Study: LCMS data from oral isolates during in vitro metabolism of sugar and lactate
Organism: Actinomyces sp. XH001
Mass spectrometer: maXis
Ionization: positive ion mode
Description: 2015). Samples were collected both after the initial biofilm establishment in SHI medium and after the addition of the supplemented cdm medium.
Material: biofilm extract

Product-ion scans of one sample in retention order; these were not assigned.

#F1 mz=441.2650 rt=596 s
102.0689	7
105.0337	5
107.9665	5
133.1006	5
146.0808	29
147.0933	6
161.0947	6
167.9870	6
199.0836	5
211.0925	5
213.1040	6
221.0351	6
248.1214	8
249.9807	6
259.2628	7
275.2685	6
287.9013	5
311.8801	5
315.1643	5
317.0255	6
339.1888	6
341.2224	5
359.9116	6
397.2244	5
399.3135	5
403.1684	5
405.1048	7
406.1149	6
408.2553	10
409.8815	6
418.0364	6
419.1480	5
430.2294	6
438.2625	8
438.7501	7
441.2633	100

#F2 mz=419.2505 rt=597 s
149.0233	12
154.9012	10
165.1616	8
167.9922	12
169.0769	10
175.0711	8
214.9586	9
218.0744	8
226.9533	9
230.1697	11
230.9614	12
240.9544	8
258.1488	14
276.9583	8
277.1240	7
278.1851	13
291.1827	8
298.1896	9
304.9703	11
334.1751	9
337.2198	8
349.9908	9
350.8862	17
358.1619	9
368.9956	8
373.1013	11
373.1629	8
394.2077	14
395.9363	12
396.7446	11
399.0590	8
404.1618	10
416.0206	9
416.7353	11
417.3043	13
419.2498	100

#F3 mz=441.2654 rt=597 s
100.0801	5
133.0983	5
146.0760	6
163.9413	5
165.0849	7
167.9922	4
173.0546	4
178.1204	4
186.9198	5
195.0605	4
213.1010	4
271.1579	4
276.1045	5
277.0974	5
299.1835	4
305.1615	6
311.1985	4
325.9137	6
345.9257	5
347.1742	5
353.1588	5
360.0097	6
363.9324	6
365.2320	5
381.2993	6
390.1993	4
405.2009	8
430.2500	5
435.0727	4
438.3707	5
438.7521	13
439.1127	5
439.1544	5
439.3071	5
439.7635	6
441.2625	100

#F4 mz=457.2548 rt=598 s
94.0313	8
108.0389	7
116.0512	6
136.0743	8
137.0791	7
150.0868	16
163.8649	8
164.1044	9
178.1216	8
178.1629	9
179.1268	9
181.1237	8
192.1475	7
206.1512	8
221.1740	29
236.1611	30
237.1634	8
244.0721	9
260.0635	7
285.1374	41
286.1390	7
338.2036	7
343.2178	8
357.1757	6
359.2511	8
369.2173	10
379.3005	9
384.8790	6
411.6602	6
416.9465	11
419.1438	9
430.2294	6
436.9801	8
440.3146	6
442.2422	13
457.2501	100

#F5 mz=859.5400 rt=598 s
217.1115	6
226.9083	10
226.9533	9
242.2814	7
288.9287	8
323.1996	8
326.2192	9
327.2191	7
329.2347	8
365.2130	9
409.8855	8
482.1036	6
539.1456	6
540.0054	9
587.4791	6
595.2564	6
647.1136	6
647.4630	10
660.1337	8
679.7747	9
688.7809	7
712.8625	10
724.7129	7
733.4020	8
738.9368	8
763.9163	7
767.8433	6
772.5822	8
792.9384	6
804.3951	7
809.8455	12
811.1260	6
822.4616	9
825.0834	7
855.5837	6
859.5408	100

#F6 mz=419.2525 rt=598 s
105.0847	5
116.0512	7
133.0823	5
135.0037	7
167.9935	5
186.0827	6
213.1155	5
215.0870	4
233.0682	7
254.1863	5
256.9096	6
260.9125	5
263.0998	5
272.1833	6
273.1330	6
277.1537	5
323.1674	4
331.1731	5
343.2193	11
347.9682	4
349.1721	9
362.2335	4
362.2752	7
363.0559	5
375.1916	4
399.0789	5
399.2260	6
406.1629	5
409.0881	6
409.2290	5
417.2392	7
417.3336	5
417.3734	8
419.2513	100

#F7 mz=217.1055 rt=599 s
104.0082	6
119.0851	8
147.0015	7
158.9548	9
176.1101	9
187.1375	8
189.0646	7
212.1028	11
217.1033	100

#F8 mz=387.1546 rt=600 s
109.1027	12
132.9881	12
136.9323	12
167.0545	10
172.1238	10
190.1086	9
204.0194	12
204.8987	11
205.0554	10
207.0351	10
222.9565	11
223.0040	14
225.0425	21
238.0100	13
266.0066	13
266.9910	9
282.0388	9
315.1289	14
323.1566	11
323.2084	12
325.2170	10
327.2298	52
328.2329	24
329.2347	11
343.0187	12
344.2210	11
349.8864	11
363.1696	15
364.1488	11
365.1863	11
368.3459	10
377.1988	11
377.3418	12
377.9529	11
385.1406	14
387.1543	100

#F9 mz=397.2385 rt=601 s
111.0823	15
133.0868	11
183.0088	10
184.1089	11
197.0696	11
200.1041	11
206.9292	12
207.0494	10
233.0925	9
243.1185	13
264.2599	13
266.1721	8
269.0762	13
269.2329	13
271.1237	13
288.1444	9
296.1825	11
298.9391	9
302.8712	10
307.2056	13
310.0060	12
310.3179	14
311.3086	12
327.2305	39
329.2347	12
331.1839	10
339.1908	13
340.0029	10
354.6714	10
369.0376	12
383.0889	10
388.3028	11
395.1890	8
395.2229	17
395.3464	18
397.2359	100

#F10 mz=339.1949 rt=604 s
124.9943	16
141.0664	9
145.0990	8
156.1743	8
172.1629	10
174.1812	17
185.1472	11
188.9742	7
228.0729	13
243.1743	11
253.2574	8
259.0352	7
261.1857	9
264.2679	11
283.1695	13
297.2210	10
298.3578	10
305.1300	12
306.2888	9
311.3073	9
314.2144	10
315.1818	12
318.1531	12
319.6671	12
323.2180	10
324.2773	11
324.3630	8
331.2237	7
337.0807	7
337.1081	13
337.2086	15
337.2669	8
337.3109	12
339.1920	100

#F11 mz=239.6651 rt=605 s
106.0499	14
118.0649	13
129.0558	18
137.0723	14
143.0732	35
155.9680	14
161.0745	15
165.1059	34
167.0745	13
168.0807	28
173.0716	16
175.0868	30
180.0767	12
181.0870	44
188.0869	15
189.1006	24
196.1020	22
199.1172	13
204.1178	43
211.1243	13
218.1352	55
220.1194	12
225.1444	100
233.9106	13

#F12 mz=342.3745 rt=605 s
137.0977	5
149.0232	5
163.0769	5
169.0876	5
177.1708	4
186.0909	4
188.9141	5
189.1248	5
190.8695	6
211.0751	4
212.2390	4
229.0719	6
230.2471	4
264.2628	5
267.2187	5
281.2373	4
296.3264	4
300.1378	7
301.2059	4
303.2420	6
307.2824	5
309.1621	4
310.1006	4
310.2993	5
311.2477	4
315.2314	4
324.3227	5
324.3566	4
325.2171	5
325.3212	4
327.2192	4
334.2878	7
339.1924	5
340.1893	11
340.2232	8
342.3725	100

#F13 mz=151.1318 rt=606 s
120.0808	14
134.0967	29
135.1042	100
136.1079	15
151.1304	26

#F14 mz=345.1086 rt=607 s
100.0763	1
101.0721	1
106.0724	1
115.9611	1
128.9908	1
143.9936	1
156.1374	15
157.1410	2
158.1403	1
172.1152	1
193.8865	1
195.0743	1
206.0940	1
212.1172	1
220.0715	1
221.9977	2
245.9599	1
246.0348	1
258.9359	1
260.9510	1
266.9584	1
283.2098	1
288.9185	1
289.1418	1
293.0670	1
307.1742	1
311.1458	1
317.0997	1
325.2184	1
332.2169	1
342.3743	2
342.8049	1
343.2228	5
343.3750	3
345.1064	100

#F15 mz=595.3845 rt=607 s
127.0308	1
139.0762	1
155.0672	1
170.0880	1
171.0601	1
179.0325	1
183.1003	1
199.0975	1
201.0765	1
213.1620	1
215.0840	1
227.1212	1
230.1102	1
232.0969	1
233.0924	1
243.1209	1
244.1245	1
246.1097	1
247.0598	1
271.1543	1
271.2843	1
304.1436	1
308.0049	1
441.3424	1
469.2389	1
470.2411	1
504.1283	1
510.2741	1
519.7621	1
522.5153	1
523.9583	1
540.9075	1
558.3616	1
559.9004	1
593.1169	1
595.3802	100

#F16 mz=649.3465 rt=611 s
116.0597	7
124.0838	8
139.0762	6
140.1461	7
156.1360	11
157.1383	8
173.0938	6
205.1181	6
256.9032	8
277.0940	6
284.8868	7
323.1967	11
324.1988	9
325.2120	20
326.2243	9
327.2271	68
328.2342	12
329.2459	9
331.2224	8
343.2228	13
344.2250	7
345.1065	100
345.2485	8
346.1120	25
347.1047	6
357.1944	6
368.2045	7
369.1004	6
544.9325	7
565.3384	7
633.3261	7
646.3756	6
646.4250	7
647.2450	7
647.3665	7
647.4019	7

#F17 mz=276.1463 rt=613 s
116.0501	21
117.0656	6
135.1195	5
137.1327	5
145.1062	5
151.0587	5
163.0760	5
172.1152	84
173.1165	12
173.8382	6
174.1122	7
177.0197	6
178.1363	6
179.0032	7
180.9389	6
192.9399	5
204.0904	5
205.0725	6
205.1779	4
212.9470	7
218.9392	5
221.1563	7
230.9583	4
233.0590	7
235.9818	7
237.1541	7
243.2861	6
254.9452	6
256.1892	3
257.0340	5
258.1615	6
259.1313	4
261.2179	4
269.1415	4
274.0414	5
276.1436	100

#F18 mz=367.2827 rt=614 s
101.9463	5
133.0983	6
139.1325	6
165.1220	5
165.1616	6
191.1087	6
198.0263	6
219.1690	5
233.1897	6
263.1966	5
275.1561	5
279.1584	6
285.0683	5
302.9855	5
304.9459	4
310.3214	5
321.2791	7
322.9026	5
324.1988	7
324.3236	5
325.2144	12
326.2123	5
327.2271	31
328.2314	13
332.0718	5
336.6826	8
337.0662	4
343.2251	4
348.2875	6
348.9935	5
349.1683	5
349.2985	6
352.3159	5
359.2096	5
365.1317	25
367.2826	100

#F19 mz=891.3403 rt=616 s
151.0734	8
269.9551	9
270.3142	69
271.3240	21
292.9615	11
301.0936	9
343.2104	11
358.1769	10
359.2172	10
394.9073	10
405.8181	10
420.0733	11
430.1344	12
435.2802	10
465.1521	10
547.7284	11
558.0091	9
561.7764	9
565.2676	8
584.8339	11
588.0050	8
610.8857	7
621.9065	9
622.0300	100
622.9467	10
623.0365	14
624.0628	8
625.1043	9
639.2450	8
643.9977	8
651.1802	10
832.4800	10
833.8989	10
839.7712	9
854.2162	11
889.5198	13

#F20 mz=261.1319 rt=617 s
109.1006	14
130.9374	15
156.0302	11
166.0939	12
172.1159	9
173.1304	12
175.1421	9
187.9579	7
189.0837	12
196.1209	13
197.9562	13
200.0140	12
203.1360	12
211.9781	13
216.1009	19
218.0420	12
229.0839	16
236.1255	13
241.1551	21
247.1035	14
259.1666	11
259.2723	9
261.1296	100

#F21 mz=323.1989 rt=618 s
105.0684	62
108.0492	33
116.0533	57
135.1172	38
137.0907	35
154.1441	29
158.0002	42
172.1168	81
188.9113	33
196.9551	37
201.1612	40
216.0687	50
233.0651	35
235.2028	35
236.9672	42
242.9696	38
255.0977	57
257.2287	42
261.2211	35
269.2231	35
275.2242	49
276.1011	71
277.1040	32
278.2581	28
281.1638	34
285.1724	39
287.2397	37
288.2390	28
303.2285	54
305.2514	50
306.1287	25
321.2434	50
323.2017	100

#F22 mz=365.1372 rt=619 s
113.0944	14
123.0793	14
125.0010	20
128.0274	15
149.0572	11
149.1058	22
158.9598	11
167.9973	17
173.9012	14
181.0058	13
191.1692	12
196.9439	15
203.9142	17
218.0067	16
243.0874	13
248.9653	15
249.9334	21
265.2702	12
272.9849	13
285.2127	11
307.1707	13
321.9056	14
323.2011	22
325.2114	100
326.2106	26
327.2327	37
330.0729	13
331.2563	11
331.7237	15
333.0662	22
335.0304	15
341.1451	16
353.1662	13
363.2340	15
363.2985	16
365.1342	75

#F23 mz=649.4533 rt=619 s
135.0062	9
172.1223	14
199.1284	10
236.0613	8
258.9263	8
286.1546	7
325.2119	7
327.2316	43
328.2357	14
329.2406	7
341.2186	12
343.2157	18
344.1401	7
344.1992	8
345.0998	12
345.1968	7
345.2362	13
346.2451	16
348.1315	7
351.1979	8
361.1585	10
393.7690	8
397.1727	10
425.2653	8
438.9041	8
452.2036	9
479.2543	8
577.3737	7
588.3475	7
599.1713	8
636.9072	7
646.0355	9
647.0323	8
647.3159	7
647.3892	7
649.4497	100

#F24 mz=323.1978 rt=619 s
98.9742	66
117.0696	66
123.1213	52
125.0923	56
137.1024	51
137.1303	56
147.1149	58
147.9223	56
163.0252	55
163.1116	87
163.1548	64
170.9820	51
174.1164	51
177.1071	52
205.1551	68
207.0584	62
207.1410	72
233.0651	80
260.2057	85
275.2254	52
277.2564	46
277.9062	71
281.1905	51
282.9720	35
285.2733	89
287.2433	47
295.1626	62
297.1868	60
301.0935	59
303.2315	27
305.2483	52
321.1384	46
321.1757	53
321.2351	44
323.1945	100

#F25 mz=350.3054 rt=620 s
122.9712	10
166.9490	8
175.1421	8
184.0737	12
195.0548	9
238.9904	13
248.9151	12
256.2624	5
262.2486	10
265.8410	8
271.3170	9
273.2677	5
278.2812	7
280.0703	9
281.1471	7
287.1924	10
293.1590	7
300.9243	13
307.1567	7
307.2578	6
308.1655	9
309.1655	8
309.1970	15
311.1949	12
311.2265	12
314.1122	10
316.9367	6
325.9244	8
330.1741	10
332.3076	8
334.2040	10
340.0028	12
348.2763	9
350.3013	100

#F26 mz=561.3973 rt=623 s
134.0920	9
222.1489	8
244.8344	3
270.3149	6
271.2351	3
280.9969	3
283.1528	6
293.2510	4
316.0976	5
323.1924	5
327.2322	7
333.7967	6
350.0130	7
366.8273	3
373.2665	3
385.1796	7
387.1703	5
393.3032	4
416.4021	5
421.7187	3
458.7871	5
473.9191	6
480.4052	8
490.9532	4
514.1196	4
514.1873	4
519.2994	5
532.2316	6
536.8789	3
543.4006	4
559.1425	4
559.3778	6
561.3967	100

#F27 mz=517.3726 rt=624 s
97.9906	4
100.9920	3
109.0985	4
129.0518	6
135.1195	4
155.0968	4
161.0264	5
167.0159	4
226.9561	3
315.0016	4
316.9295	4
324.8258	3
339.0566	4
339.1959	5
357.0138	3
378.9399	3
385.1794	2
389.2169	4
389.9358	3
408.2590	4
422.9209	4
432.8958	5
435.2343	4
438.9915	2
444.9074	5
455.1240	3
457.2323	4
474.1572	3
477.1782	3
480.3134	3
497.4211	5
498.1626	4
510.2055	4
511.2489	3
514.3089	6
517.3708	100

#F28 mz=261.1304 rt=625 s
104.0102	9
105.0683	9
130.9784	8
179.9630	13
197.9254	5
207.0608	9
212.9324	8
220.9343	7
220.9550	6
221.8049	9
222.1803	6
239.2458	5
241.9252	11
247.1097	10
248.1369	7
259.1825	9
259.2853	10
261.1281	100

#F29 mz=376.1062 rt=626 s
102.9675	7
109.0714	9
109.1047	9
116.0536	13
118.0470	8
125.0204	16
139.1348	8
140.0432	17
150.0355	6
160.0127	5
164.9543	6
167.9971	7
171.0092	24
172.1129	18
173.1144	5
180.9735	6
182.8040	6
184.9820	10
203.9868	5
204.9868	6
205.1236	7
228.0815	8
229.0898	6
246.0983	6
246.1376	5
258.0302	6
280.6899	5
285.0613	9
312.9022	7
324.2198	7
330.9084	6
331.2018	7
339.1041	8
343.7301	7
371.8066	6
376.1044	100

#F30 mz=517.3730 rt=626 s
143.0137	7
164.0839	7
167.9997	5
172.1132	6
177.9688	10
194.0193	8
203.1418	9
238.2186	9
246.9438	6
247.9268	8
268.8867	8
301.7844	9
324.9512	8
333.0006	7
340.9390	7
345.0597	9
370.2310	7
385.1736	6
395.3737	9
402.1097	6
413.1349	7
418.0481	7
432.1588	7
433.1731	10
439.1999	6
447.9011	8
464.1864	6
475.1282	5
475.9485	8
477.3391	5
494.2036	7
498.9800	8
514.2184	6
514.8098	6
515.3202	8
517.3694	100

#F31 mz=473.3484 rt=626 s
122.0371	4
142.1226	4
171.0626	5
173.0759	5
176.9561	4
191.9927	8
224.9637	4
235.1233	4
252.0899	3
265.9998	6
271.9794	5
279.1948	5
287.1518	3
303.2174	4
306.0170	10
308.0151	3
311.1035	5
327.2261	5
337.8044	4
340.0063	5
345.1152	4
357.1754	6
372.0368	4
377.8481	4
378.2505	4
389.1932	4
408.0578	4
408.9146	4
411.2036	6
421.1831	3
435.3379	6
436.8465	4
444.3784	4
470.4720	4
470.7813	10
473.3436	100

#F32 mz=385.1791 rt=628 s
123.1168	11
134.9807	14
161.1300	11
172.1173	12
230.0668	13
243.9352	11
254.0942	17
256.2082	10
257.1902	11
276.1440	14
282.2994	9
288.9792	9
297.2656	12
305.3629	13
308.2912	11
310.9386	9
318.6786	12
325.2276	14
326.4059	11
327.2300	100
328.2312	17
339.8340	10
341.2442	13
343.2302	15
344.2259	9
345.2388	22
352.0263	17
361.0225	16
370.3307	18
382.4113	12
383.1861	18
383.3419	14
383.4004	10
385.1795	43

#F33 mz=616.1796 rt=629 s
135.0015	12
162.0610	12
172.1133	12
251.1210	13
265.7566	12
299.0733	13
310.1761	15
311.2537	20
313.2111	23
315.2319	22
325.2117	12
327.2298	60
328.2370	27
329.2707	14
331.9738	15
337.2050	11
369.1981	14
393.7967	12
401.0332	15
413.2080	15
442.3129	12
455.8675	12
461.9127	12
468.8248	14
494.9387	13
498.1360	12
499.1537	11
506.2932	11
547.1461	11
557.1602	48
558.1679	17
559.1501	12
567.7116	12
571.9492	14
589.6613	13
616.1758	100

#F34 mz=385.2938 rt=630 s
134.9993	4
135.1195	4
159.0627	3
163.1091	4
172.1134	4
175.0921	4
181.1638	5
186.9279	5
212.1694	4
220.0242	4
227.1362	4
238.0530	4
239.1751	4
240.2597	4
256.9160	4
272.2160	5
321.0350	4
324.7972	4
325.2099	8
327.2272	28
328.2360	6
333.0227	5
339.2254	5
341.0532	3
342.1876	4
344.2275	8
345.2523	4
366.3243	4
369.2632	4
370.3313	8
373.9628	3
377.6936	5
379.2656	4
383.2252	4
383.3421	4
385.2907	100

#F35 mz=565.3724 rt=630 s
116.0533	14
168.1315	16
185.0769	9
215.0899	12
218.0479	11
230.1092	11
250.9350	14
261.1118	11
264.9560	12
271.1532	12
272.9422	12
288.0329	16
298.8910	11
300.9002	15
300.9278	14
303.1379	10
327.2290	12
334.3241	10
340.9760	17
390.2897	10
430.9107	9
445.2897	13
465.3667	10
476.9002	11
479.1236	11
479.3589	10
483.3147	9
486.5446	11
487.3673	12
497.3325	16
502.9716	9
504.0166	12
515.8765	12
548.0404	10
563.4189	9
565.3715	100

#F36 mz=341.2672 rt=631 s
105.0317	5
114.9198	2
135.0020	5
143.9960	3
163.0735	3
172.1238	3
185.0282	4
192.9814	5
194.1499	4
211.0983	4
225.9052	3
254.2435	2
255.0597	5
269.0828	4
283.1630	4
293.1080	5
299.1388	3
299.2180	3
300.9141	4
301.2007	5
303.0029	4
304.6889	4
312.9529	3
322.2451	2
323.1925	5
323.2676	4
337.8047	3
339.1118	5
339.1558	3
339.1852	6
339.2473	3
339.2733	4
341.2651	100

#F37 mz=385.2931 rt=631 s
99.9886	3
114.9198	3
206.0455	3
216.1332	3
219.1366	3
226.9773	2
230.9432	3
232.9254	3
236.0552	3
239.1751	3
243.9323	3
282.0623	4
286.2490	4
301.1317	3
307.2022	3
310.2759	2
314.2111	3
316.0906	3
317.9297	3
325.2246	3
326.2205	3
327.2319	12
328.2288	6
329.2422	4
330.3660	3
334.3170	3
341.0180	4
341.2003	3
343.2195	4
347.2558	3
351.0191	3
360.2213	3
366.1492	4
370.3310	4
373.0168	3
385.2900	100

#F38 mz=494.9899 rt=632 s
124.9410	9
133.0501	9
135.0016	8
148.0894	8
149.0961	8
171.0031	21
184.0765	8
191.9936	53
192.9973	23
193.9934	9
204.0848	7
210.1365	8
223.9654	35
231.0037	9
235.9727	9
251.0076	8
256.8554	8
259.2211	9
260.9639	8
261.1426	9
261.9551	8
262.9739	23
264.9690	9
306.0191	43
308.0085	11
319.1942	9
369.0262	10
371.0859	8
403.2163	8
409.8170	12
415.3267	8
464.2384	8
474.9986	8
483.8225	9
493.4568	11
494.9853	100

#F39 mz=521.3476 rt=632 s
123.0794	9
127.0341	11
146.0957	19
169.9894	12
170.9717	14
175.0842	11
243.1248	9
262.0163	10
270.3182	15
289.2502	18
314.9947	13
315.1360	12
321.2277	12
324.1556	9
326.9457	13
327.2279	16
341.2298	9
353.1888	13
366.9417	12
402.2857	14
415.0023	10
421.2326	15
422.4834	13
435.8410	14
437.2839	9
450.8336	12
469.9374	12
476.2747	15
477.9875	10
479.0105	13
479.1935	12
488.5970	14
495.8248	13
509.0287	17
518.4745	9
521.3433	100

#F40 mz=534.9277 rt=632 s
163.1117	15
170.9951	12
185.0796	13
191.9939	21
193.9835	12
225.9568	14
231.0068	16
257.2319	12
262.9749	23
263.9796	16
264.9775	13
273.0277	11
294.3154	14
306.0187	48
307.0249	20
308.0609	11
309.0327	17
314.8146	16
324.8870	16
326.2228	13
327.2372	16
328.2352	13
341.2114	17
368.9507	15
373.0091	14
383.8802	17
399.9150	23
401.9091	20
405.2610	15
444.4083	14
447.8257	11
452.1784	11
452.9277	14
485.8251	12
514.3950	13
534.9273	100
